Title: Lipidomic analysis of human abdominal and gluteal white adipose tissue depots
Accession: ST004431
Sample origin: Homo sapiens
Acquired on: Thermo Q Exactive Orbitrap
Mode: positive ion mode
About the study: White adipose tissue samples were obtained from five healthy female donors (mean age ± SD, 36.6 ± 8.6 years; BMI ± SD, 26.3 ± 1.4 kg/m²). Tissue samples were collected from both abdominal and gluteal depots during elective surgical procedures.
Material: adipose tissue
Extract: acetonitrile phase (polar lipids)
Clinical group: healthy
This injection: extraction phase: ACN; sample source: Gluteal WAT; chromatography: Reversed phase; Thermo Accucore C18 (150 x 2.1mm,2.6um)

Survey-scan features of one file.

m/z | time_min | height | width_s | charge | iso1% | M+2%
879.822 | 28.04 | 4.9e4 | 29 | - | - | -
415.107 | 28.04 | 4.8e4 | 42 | - | - | -
332.006 | 28.04 | 4.7e4 | 24 | - | - | -
419.316 | 28.08 | 5.5e5 | 787 | - | - | -
372.320 | 28.08 | 2.1e5 | 766 | - | - | -
287.222 | 28.08 | 9.3e4 | 604 | - | - | -
389.269 | 28.08 | 5.6e4 | 24 | - | - | -
905.761 | 28.08 | 5.0e4 | 19 | - | - | -
614.904 | 28.08 | 4.9e4 | 32 | - | - | -
399.251 | 28.12 | 1.7e5 | 1745 | - | - | -
277.129 | 28.12 | 1.7e5 | 851 | - | - | -
624.932 | 28.12 | 5.1e4 | 34 | - | - | -
532.386 | 28.12 | 5.1e4 | 29 | - | - | -
604.791 | 28.17 | 1.2e5 | 390 | - | - | -
363.311 | 28.17 | 9.2e4 | 1166 | - | - | -
585.478 | 28.17 | 5.7e4 | 29 | - | - | -
311.295 | 28.17 | 5.6e4 | 42 | - | - | -
357.204 | 28.17 | 5.4e4 | 66 | - | - | -
395.278 | 28.17 | 5.0e4 | 24 | - | - | -
908.792 | 28.17 | 4.9e4 | 16 | - | - | -
596.759 | 28.17 | 4.4e4 | 27 | - | - | -
427.847 | 28.21 | 1.5e5 | 510 | - | - | -
606.788 | 28.21 | 1.1e5 | 367 | - | - | -
298.246 | 28.21 | 5.2e4 | 80 | - | - | -
601.472 | 28.26 | 7.2e4 | 425 | - | - | -
701.795 | 28.26 | 6.0e4 | 50 | - | - | -
267.232 | 28.26 | 5.5e4 | 87 | - | - | -
874.788 | 28.26 | 4.9e4 | 24 | - | - | -
305.173 | 28.26 | 4.9e4 | 77 | - | - | -
586.542 | 28.30 | 1.5e5 | 1079 | - | - | -
542.929 | 28.30 | 5.3e4 | 34 | - | - | -
351.252 | 28.30 | 4.8e4 | 29 | - | - | -
420.320 | 28.35 | 1.5e5 | 563 | - | - | -
551.504 | 28.35 | 9.4e4 | 547 | - | - | -
487.803 | 28.35 | 6.4e4 | 13 | - | - | -
402.358 | 28.35 | 6.3e4 | 141 | - | - | -
855.743 | 28.35 | 4.6e4 | 19 | - | - | -
330.009 | 28.39 | 1.4e5 | 555 | - | - | -
538.801 | 28.39 | 1.2e5 | 393 | - | - | -
638.310 | 28.39 | 8.1e4 | 499 | - | - | -
367.247 | 28.39 | 4.8e4 | 40 | - | - | -
536.804 | 28.43 | 1.2e5 | 388 | - | - | -
337.216 | 28.43 | 7.5e4 | 662 | - | - | -
299.222 | 28.43 | 7.1e4 | 667 | - | - | -
391.342 | 28.43 | 6.5e4 | 24 | - | - | -
261.149 | 28.43 | 5.9e4 | 130 | - | - | -
419.248 | 28.48 | 2.5e5 | 872 | - | - | -
654.569 | 28.48 | 7.0e4 | 574 | - | - | -
307.190 | 28.48 | 6.7e4 | 276 | - | - | -
334.837 | 28.52 | 6.1e4 | 151 | - | - | -
476.330 | 28.52 | 6.0e4 | 50 | - | - | -
409.373 | 28.52 | 5.3e4 | 180 | - | - | -
476.905 | 28.52 | 5.0e4 | 24 | - | - | -
726.625 | 28.52 | 4.8e4 | 24 | - | - | -
774.274 | 28.52 | 4.7e4 | 29 | - | - | -
255.196 | 28.57 | 5.7e4 | 236 | - | - | -
414.850 | 28.57 | 5.2e4 | 16 | - | - | -
413.238 | 28.57 | 4.7e4 | 37 | - | - | -
313.274 | 28.61 | 3.4e5 | 1494 | - | - | -
864.766 | 28.61 | 2.3e5 | 993 | - | - | -
838.750 | 28.61 | 1.7e5 | 816 | - | - | -
862.752 | 28.61 | 7.8e4 | 444 | - | - | -
531.409 | 28.61 | 5.4e4 | 45 | - | - | -
810.720 | 28.61 | 5.2e4 | 21 | - | - | -
480.370 | 28.61 | 5.2e4 | 42 | - | - | -
852.731 | 28.61 | 5.0e4 | 16 | - | - | -
555.790 | 28.61 | 4.9e4 | 11 | - | - | -
401.218 | 28.66 | 1.3e5 | 724 | - | - | -
336.311 | 28.66 | 1.1e5 | 1276 | - | - | -
613.184 | 28.66 | 5.0e4 | 24 | - | - | -
566.571 | 28.70 | 5.8e4 | 42 | - | - | -
396.368 | 28.74 | 2.1e5 | 918 | - | - | -
470.813 | 28.74 | 1.2e5 | 374 | - | - | -
613.561 | 28.74 | 6.1e4 | 98 | - | - | -
436.859 | 28.74 | 5.6e4 | 85 | - | - | -
300.217 | 28.74 | 5.6e4 | 19 | - | - | -
280.163 | 28.79 | 2.3e5 | 787 | - | - | -
647.385 | 28.79 | 1.3e5 | 620 | - | - | -
371.102 | 28.79 | 8.5e4 | 980 | - | - | -
481.285 | 28.79 | 5.9e4 | 16 | - | - | -
670.563 | 28.79 | 5.8e4 | 45 | - | - | -
325.200 | 28.79 | 5.7e4 | 77 | - | - | -
326.342 | 28.83 | 6.5e4 | 162 | - | - | -
317.305 | 28.83 | 4.9e4 | 48 | - | - | -
288.254 | 28.88 | 8.6e4 | 811 | - | - | -
876.738 | 28.88 | 6.2e4 | 98 | - | - | -
657.586 | 28.88 | 5.4e4 | 40 | - | - | -
767.785 | 28.92 | 7.9e4 | 324 | - | - | -
879.747 | 28.92 | 6.1e4 | 96 | - | - | -
391.342 | 28.92 | 5.6e4 | 53 | - | - | -
593.599 | 28.92 | 5.5e4 | 72 | - | - | -
513.420 | 28.97 | 1.0e5 | 1234 | - | - | -
514.876 | 28.97 | 5.3e4 | 35 | - | - | -
311.295 | 28.97 | 4.9e4 | 16 | - | - | -
453.326 | 29.01 | 1.8e5 | 1117 | - | - | -
285.299 | 29.01 | 9.0e4 | 1082 | - | - | -
270.316 | 29.01 | 5.2e4 | 127 | - | - | -
518.884 | 29.01 | 4.9e4 | 27 | - | - | -
328.012 | 29.05 | 1.4e5 | 531 | - | - | -
333.301 | 29.05 | 9.7e4 | 1220 | - | - | -
335.256 | 29.05 | 7.0e4 | 529 | - | - | -
550.417 | 29.05 | 5.1e4 | 35 | - | - | -
356.289 | 29.05 | 5.1e4 | 21 | - | - | -
453.399 | 29.10 | 8.6e4 | 996 | - | - | -
448.351 | 29.10 | 8.2e4 | 547 | - | - | -
532.386 | 29.10 | 5.0e4 | 27 | - | - | -
447.279 | 29.14 | 3.0e5 | 875 | - | - | -
330.264 | 29.14 | 5.4e4 | 48 | - | - | -
836.735 | 29.19 | 1.1e5 | 734 | 1 | 60 | -
867.784 | 29.19 | 9.8e4 | 851 | - | - | -
674.775 | 29.19 | 9.5e4 | 361 | - | - | -
432.333 | 29.19 | 7.4e4 | 766 | - | - | -
879.821 | 29.19 | 5.8e4 | 29 | - | - | -
266.850 | 29.19 | 5.3e4 | 21 | - | - | -
433.332 | 29.23 | 1.4e5 | 691 | - | - | -
414.850 | 29.23 | 6.5e4 | 120 | - | - | -
344.299 | 29.23 | 5.2e4 | 29 | - | - | -
341.233 | 29.23 | 4.9e4 | 24 | - | - | -
456.318 | 29.23 | 4.8e4 | 32 | - | - | -
411.173 | 29.28 | 1.4e5 | 601 | - | - | -
797.742 | 29.28 | 5.7e4 | 27 | - | - | -
328.082 | 29.32 | 2.5e5 | 622 | - | - | -
275.259 | 29.32 | 1.6e5 | 790 | - | - | -
263.238 | 29.32 | 8.1e4 | 1169 | - | - | -
626.537 | 29.32 | 5.2e4 | 24 | - | - | -
326.342 | 29.32 | 5.1e4 | 13 | - | - | -
331.003 | 29.36 | 4.0e5 | 747 | - | - | -
363.253 | 29.36 | 1.2e5 | 574 | - | - | -
550.219 | 29.36 | 1.0e5 | 446 | - | - | -
404.302 | 29.36 | 9.1e4 | 1188 | - | - | -
846.486 | 29.36 | 7.1e4 | 244 | - | - | -
267.121 | 29.36 | 5.3e4 | 53 | - | - | -
481.285 | 29.36 | 5.1e4 | 27 | - | - | -
774.273 | 29.41 | 5.8e4 | 40 | - | - | -
457.276 | 29.41 | 5.7e4 | 90 | - | - | -
332.840 | 29.41 | 4.9e4 | 40 | - | - | -
853.731 | 29.45 | 6.1e4 | 27 | - | - | -
331.224 | 29.45 | 5.8e4 | 40 | - | - | -
601.524 | 29.45 | 5.7e4 | 32 | - | - | -
329.160 | 29.45 | 5.4e4 | 74 | - | - | -
253.142 | 29.45 | 5.2e4 | 21 | - | - | -
298.246 | 29.45 | 5.0e4 | 35 | - | - | -
313.163 | 29.45 | 4.8e4 | 69 | - | - | -
394.302 | 29.50 | 2.4e5 | 1147 | - | - | -
257.190 | 29.50 | 1.4e5 | 609 | - | - | -
335.221 | 29.50 | 8.4e4 | 654 | - | - | -
261.149 | 29.50 | 5.5e4 | 61 | - | - | -
383.316 | 29.50 | 5.0e4 | 66 | - | - | -
342.869 | 29.54 | 2.4e5 | 593 | - | - | -
270.215 | 29.54 | 6.5e4 | 308 | - | - | -
692.918 | 29.54 | 4.8e4 | 19 | - | - | -
313.366 | 29.58 | 1.6e5 | 1311 | - | - | -
839.753 | 29.58 | 8.8e4 | 740 | - | - | -
260.949 | 29.58 | 7.7e4 | 449 | - | - | -
585.477 | 29.58 | 6.5e4 | 120 | - | - | -
325.272 | 29.58 | 4.4e4 | 19 | - | - | -
866.781 | 29.63 | 1.7e5 | 950 | - | - | -
698.594 | 29.63 | 7.4e4 | 543 | - | - | -
558.510 | 29.63 | 5.6e4 | 21 | - | - | -
300.217 | 29.63 | 4.6e4 | 19 | - | - | -
412.854 | 29.67 | 3.3e5 | 560 | - | - | -
257.100 | 29.67 | 9.0e4 | 1139 | - | - | -
363.172 | 29.67 | 6.3e4 | 85 | - | - | -
803.544 | 29.67 | 5.4e4 | 56 | - | - | -
338.342 | 29.67 | 4.6e4 | 24 | - | - | -
464.912 | 29.72 | 9.4e4 | 292 | - | - | -
460.293 | 29.72 | 5.9e4 | 212 | - | - | -
670.563 | 29.72 | 5.8e4 | 35 | - | - | -
835.772 | 29.72 | 5.6e4 | 21 | - | - | -
628.500 | 29.76 | 1.1e5 | 977 | - | - | -
426.219 | 29.76 | 7.7e4 | 620 | - | - | -
633.807 | 29.76 | 7.0e4 | 390 | - | - | -
701.795 | 29.76 | 6.4e4 | 96 | - | - | -
464.895 | 29.76 | 5.0e4 | 24 | - | - | -
410.857 | 29.81 | 5.0e5 | 536 | - | - | -
279.181 | 29.81 | 9.8e4 | 1201 | - | - | -
263.165 | 29.81 | 7.1e4 | 127 | - | - | -
329.361 | 29.81 | 5.8e4 | 53 | - | - | -
367.246 | 29.81 | 5.6e4 | 74 | - | - | -
833.243 | 29.81 | 5.2e4 | 37 | - | - | -
464.374 | 29.81 | 4.9e4 | 50 | - | - | -
474.380 | 29.85 | 6.9e4 | 194 | - | - | -
303.290 | 29.85 | 6.5e4 | 265 | - | - | -
544.892 | 29.85 | 4.8e4 | 27 | - | - | -
1022.745 | 29.89 | 5.6e4 | 50 | - | - | -
350.064 | 29.89 | 5.2e4 | 61 | - | - | -
413.238 | 29.89 | 5.1e4 | 53 | - | - | -
478.845 | 29.94 | 4.0e5 | 489 | - | - | -
308.280 | 29.98 | 1.0e5 | 1215 | - | - | -
532.386 | 29.98 | 5.5e4 | 27 | - | - | -
281.212 | 29.98 | 4.8e4 | 32 | - | - | -
328.248 | 30.03 | 6.8e4 | 74 | - | - | -
305.173 | 30.03 | 6.4e4 | 61 | - | - | -
682.890 | 30.03 | 5.2e4 | 32 | - | - | -
317.306 | 30.03 | 5.1e4 | 43 | - | - | -
350.988 | 30.07 | 2.2e5 | 547 | - | - | -
408.917 | 30.07 | 5.4e4 | 117 | - | - | -
626.537 | 30.12 | 5.8e4 | 53 | - | - | -
522.386 | 30.16 | 9.0e4 | 414 | - | - | -
475.311 | 30.16 | 8.9e4 | 409 | - | - | -
329.160 | 30.16 | 4.8e4 | 24 | - | - | -
478.928 | 30.21 | 8.3e4 | 436 | - | - | -
315.254 | 30.25 | 1.1e5 | 585 | - | - | -
295.212 | 30.25 | 7.0e4 | 561 | - | - | -
325.293 | 30.25 | 6.3e4 | 53 | - | - | -
692.918 | 30.25 | 6.2e4 | 58 | - | - | -
430.265 | 30.25 | 5.8e4 | 16 | - | - | -
276.879 | 30.25 | 5.5e4 | 43 | - | - | -
341.233 | 30.25 | 5.2e4 | 21 | - | - | -
326.343 | 30.25 | 5.0e4 | 21 | - | - | -
313.162 | 30.25 | 4.7e4 | 13 | - | - | -
265.180 | 30.29 | 1.1e5 | 1279 | - | - | -
269.174 | 30.29 | 8.1e4 | 138 | - | - | -
253.180 | 30.34 | 1.0e5 | 356 | - | - | -
537.168 | 30.34 | 7.8e4 | 329 | - | - | -
450.359 | 30.34 | 7.7e4 | 40 | - | - | -
330.264 | 30.34 | 6.1e4 | 48 | - | - | -
627.238 | 30.34 | 5.6e4 | 64 | - | - | -
600.469 | 30.38 | 1.9e5 | 928 | - | - | -
584.526 | 30.38 | 8.8e4 | 1066 | - | - | -
481.285 | 30.38 | 6.0e4 | 53 | - | - | -
305.247 | 30.38 | 4.4e4 | 19 | - | - | -
553.461 | 30.43 | 1.5e5 | 465 | - | - | -
865.770 | 30.43 | 1.3e5 | 745 | - | - | -
353.269 | 30.43 | 7.2e4 | 699 | - | - | -
687.203 | 30.43 | 6.6e4 | 670 | - | - | -
559.518 | 30.43 | 5.6e4 | 66 | - | - | -
803.544 | 30.43 | 5.3e4 | 24 | - | - | -
464.895 | 30.43 | 5.0e4 | 29 | - | - | -
644.496 | 30.47 | 1.2e5 | 1327 | - | - | -
436.859 | 30.47 | 5.4e4 | 27 | - | - | -
273.185 | 30.52 | 2.3e5 | 665 | - | - | -
284.911 | 30.52 | 2.1e5 | 585 | - | - | -
460.364 | 30.52 | 1.1e5 | 1284 | - | - | -
846.486 | 30.52 | 6.5e4 | 170 | - | - | -
255.232 | 30.56 | 1.3e5 | 993 | - | - | -
586.872 | 30.56 | 6.1e4 | 53 | - | - | -
629.556 | 30.56 | 5.7e4 | 13 | - | - | -
409.272 | 30.56 | 5.2e4 | 27 | - | - | -
369.889 | 30.60 | 1.9e5 | 1161 | - | - | -
251.163 | 30.60 | 9.6e4 | 478 | - | - | -
675.416 | 30.60 | 5.8e4 | 101 | - | - | -
356.389 | 30.60 | 5.7e4 | 77 | - | - | -
808.753 | 30.65 | 6.7e4 | 154 | - | - | -
439.873 | 30.69 | 1.1e5 | 779 | - | - | -
480.842 | 30.74 | 2.7e5 | 462 | - | - | -
548.829 | 30.74 | 2.5e5 | 449 | - | - | -
469.330 | 30.74 | 2.4e5 | 654 | 1 | 40 | -
613.561 | 30.74 | 6.0e4 | 32 | - | - | -
325.200 | 30.74 | 5.8e4 | 117 | - | - | -
742.763 | 30.78 | 9.6e4 | 313 | - | - | -
326.342 | 30.78 | 6.6e4 | 27 | - | - | -
298.246 | 30.78 | 5.7e4 | 37 | - | - | -
261.149 | 30.78 | 5.5e4 | 58 | - | - | -
329.159 | 30.78 | 5.0e4 | 45 | - | - | -
631.810 | 30.82 | 1.1e5 | 563 | - | - | -
554.463 | 30.82 | 8.5e4 | 547 | - | - | -
367.246 | 30.82 | 6.5e4 | 43 | - | - | -
475.415 | 30.82 | 6.3e4 | 56 | - | - | -
761.222 | 30.82 | 5.1e4 | 45 | - | - | -
252.998 | 30.87 | 1.9e5 | 686 | - | - | -
699.797 | 30.87 | 8.8e4 | 510 | - | - | -
504.321 | 30.87 | 6.7e4 | 300 | - | - | -
436.859 | 30.87 | 5.2e4 | 21 | - | - | -
430.266 | 30.87 | 5.0e4 | 24 | - | - | -
818.782 | 30.91 | 2.0e5 | 226 | - | - | -
619.353 | 30.91 | 8.8e4 | 734 | - | - | -
370.296 | 30.91 | 7.2e4 | 654 | - | - | -
286.908 | 30.91 | 7.0e4 | 433 | - | - | -
317.305 | 30.91 | 5.0e4 | 24 | - | - | -
654.859 | 30.96 | 5.2e4 | 21 | - | - | -
803.545 | 31.00 | 6.8e4 | 37 | - | - | -
269.137 | 31.00 | 6.0e4 | 239 | - | - | -
263.165 | 31.00 | 5.5e4 | 69 | - | - | -
832.242 | 31.05 | 6.7e4 | 151 | - | - | -
310.237 | 31.05 | 6.2e4 | 40 | - | - | -
267.121 | 31.05 | 5.6e4 | 13 | - | - | -
1024.743 | 31.05 | 5.2e4 | 35 | - | - | -
469.394 | 31.09 | 1.1e5 | 1260 | - | - | -
575.848 | 31.09 | 8.7e4 | 721 | - | - | -
352.984 | 31.09 | 8.6e4 | 303 | - | - | -
810.752 | 31.09 | 7.7e4 | 353 | - | - | -
353.901 | 31.09 | 6.2e4 | 90 | - | - | -
276.879 | 31.09 | 5.4e4 | 16 | - | - | -
618.350 | 31.14 | 2.3e5 | 785 | - | - | -
497.425 | 31.14 | 8.8e4 | 1106 | - | - | -
261.077 | 31.18 | 1.8e5 | 329 | - | - | -
890.782 | 31.18 | 9.5e4 | 798 | - | - | -
329.361 | 31.18 | 5.8e4 | 32 | - | - | -
670.563 | 31.18 | 5.8e4 | 80 | - | - | -
892.797 | 31.22 | 1.4e5 | 630 | - | - | -
552.198 | 31.22 | 9.2e4 | 1258 | - | - | -
391.342 | 31.22 | 6.4e4 | 112 | - | - | -
894.810 | 31.22 | 5.7e4 | 29 | - | - | -
627.238 | 31.22 | 5.5e4 | 13 | - | - | -
546.832 | 31.27 | 3.9e5 | 457 | - | - | -
429.262 | 31.27 | 1.9e5 | 359 | - | - | -
376.270 | 31.27 | 1.1e5 | 539 | - | - | -
306.243 | 31.27 | 6.6e4 | 702 | - | - | -
283.153 | 31.31 | 6.9e4 | 215 | - | - | -
358.201 | 31.31 | 6.3e4 | 21 | - | - | -
325.238 | 31.31 | 5.9e4 | 21 | - | - | -
331.225 | 31.31 | 5.1e4 | 24 | - | - | -
370.129 | 31.36 | 1.8e5 | 729 | - | - | -
364.343 | 31.36 | 1.1e5 | 1260 | - | - | -
507.860 | 31.36 | 9.5e4 | 851 | - | - | -
285.243 | 31.40 | 9.3e4 | 864 | - | - | -
353.230 | 31.40 | 7.4e4 | 181 | - | - | -
362.226 | 31.40 | 6.6e4 | 125 | - | - | -
371.885 | 31.40 | 6.5e4 | 69 | - | - | -
701.795 | 31.40 | 5.0e4 | 21 | - | - | -
416.355 | 31.45 | 8.7e4 | 574 | - | - | -
432.281 | 31.45 | 7.6e4 | 183 | - | - | -
668.876 | 31.45 | 6.6e4 | 58 | - | - | -
675.416 | 31.45 | 5.6e4 | 29 | - | - | -
413.238 | 31.45 | 5.0e4 | 32 | - | - | -
546.916 | 31.49 | 8.3e4 | 321 | - | - | -
267.196 | 31.53 | 4.8e5 | 1378 | 1 | 20 | -
643.836 | 31.53 | 8.0e4 | 311 | - | - | -
1090.733 | 31.53 | 6.5e4 | 58 | - | - | -
307.190 | 31.53 | 6.0e4 | 88 | - | - | -
475.415 | 31.53 | 5.7e4 | 37 | - | - | -
255.196 | 31.53 | 5.6e4 | 45 | - | - | -
682.891 | 31.53 | 5.6e4 | 40 | - | - | -
425.216 | 31.58 | 3.1e5 | 1226 | - | - | -
886.769 | 31.58 | 1.6e5 | 207 | - | - | -
450.897 | 31.58 | 8.7e4 | 290 | - | - | -
271.116 | 31.58 | 7.3e4 | 263 | - | - | -
659.514 | 31.58 | 6.4e4 | 343 | - | - | -
906.776 | 31.58 | 6.0e4 | 35 | - | - | -
464.895 | 31.58 | 5.9e4 | 29 | - | - | -
437.876 | 31.62 | 3.2e5 | 1079 | - | - | -
584.474 | 31.62 | 1.8e5 | 1266 | 1 | 35 | -
291.254 | 31.62 | 1.8e5 | 1120 | - | - | -
377.327 | 31.62 | 1.0e5 | 822 | - | - | -
626.537 | 31.62 | 6.4e4 | 58 | - | - | -
325.200 | 31.62 | 6.2e4 | 19 | - | - | -
270.316 | 31.62 | 6.1e4 | 53 | - | - | -
442.302 | 31.67 | 2.2e5 | 609 | - | - | -
660.292 | 31.67 | 7.6e4 | 255 | - | - | -
557.864 | 31.71 | 9.7e4 | 250 | - | - | -
891.785 | 31.71 | 7.5e4 | 221 | - | - | -
476.905 | 31.71 | 6.2e4 | 74 | - | - | -
504.321 | 31.71 | 5.9e4 | 66 | - | - | -
395.278 | 31.71 | 5.1e4 | 56 | - | - | -
570.438 | 31.76 | 8.6e4 | 319 | - | - | -
291.195 | 31.76 | 7.1e4 | 1066 | - | - | -
862.752 | 31.76 | 6.6e4 | 24 | - | - | -
409.272 | 31.76 | 6.4e4 | 51 | - | - | -
600.890 | 31.76 | 5.6e4 | 24 | - | - | -
319.285 | 31.80 | 1.0e5 | 1258 | - | - | -
740.766 | 31.80 | 8.6e4 | 369 | - | - | -
409.257 | 31.80 | 6.2e4 | 88 | - | - | -
849.775 | 31.80 | 5.9e4 | 16 | - | - | -
573.851 | 31.84 | 2.3e5 | 321 | - | - | -
385.155 | 31.84 | 1.8e5 | 601 | - | - | -
571.462 | 31.84 | 1.2e5 | 896 | - | - | -
592.542 | 31.84 | 9.4e4 | 612 | - | - | -
701.256 | 31.84 | 7.3e4 | 120 | - | - | -
897.799 | 31.84 | 6.8e4 | 24 | - | - | -
832.242 | 31.84 | 6.1e4 | 43 | - | - | -
303.290 | 31.84 | 5.9e4 | 104 | - | - | -
421.889 | 31.89 | 1.3e5 | 244 | - | - | -
888.767 | 31.89 | 1.2e5 | 207 | - | - | -
954.757 | 31.89 | 1.2e5 | 207 | - | - | -
541.452 | 31.89 | 9.1e4 | 1074 | - | - | -
565.819 | 31.89 | 6.6e4 | 66 | - | - | -
711.824 | 31.89 | 6.5e4 | 170 | - | - | -
357.204 | 31.89 | 6.5e4 | 19 | - | - | -
684.490 | 31.89 | 5.7e4 | 37 | - | - | -
544.892 | 31.93 | 6.6e4 | 27 | - | - | -
750.795 | 31.98 | 2.5e5 | 263 | - | - | -
878.744 | 31.98 | 1.1e5 | 404 | - | - | -
731.844 | 31.98 | 7.7e4 | 27 | - | - | -
283.226 | 31.98 | 7.3e4 | 625 | - | - | -
537.396 | 31.98 | 6.4e4 | 77 | - | - | -
701.795 | 31.98 | 5.1e4 | 19 | - | - | -
415.273 | 32.02 | 3.2e5 | 809 | - | - | -
289.274 | 32.02 | 1.1e5 | 774 | - | - | -
614.903 | 32.02 | 7.0e4 | 151 | - | - | -
313.163 | 32.02 | 5.3e4 | 29 | - | - | -
344.299 | 32.02 | 5.0e4 | 27 | - | - | -
556.443 | 32.07 | 2.7e5 | 1351 | - | - | -
284.994 | 32.07 | 1.8e5 | 343 | - | - | -
299.147 | 32.07 | 7.7e4 | 356 | - | - | -
286.908 | 32.07 | 6.5e4 | 48 | - | - | -
496.422 | 32.11 | 2.8e5 | 1292 | - | - | -
659.288 | 32.11 | 1.8e5 | 316 | - | - | -
752.792 | 32.11 | 1.7e5 | 223 | - | - | -
269.248 | 32.11 | 1.1e5 | 1258 | - | - | -
672.779 | 32.11 | 1.0e5 | 327 | - | - | -
518.884 | 32.11 | 7.3e4 | 186 | - | - | -
688.522 | 32.11 | 7.2e4 | 681 | - | - | -
803.544 | 32.11 | 6.0e4 | 51 | - | - | -
626.537 | 32.11 | 5.6e4 | 32 | - | - | -
682.807 | 32.15 | 3.0e5 | 266 | - | - | -
641.839 | 32.15 | 1.9e5 | 870 | - | - | -
488.957 | 32.15 | 1.5e5 | 271 | - | - | -
455.314 | 32.15 | 1.5e5 | 633 | - | - | -
845.801 | 32.15 | 1.2e5 | 242 | - | - | -
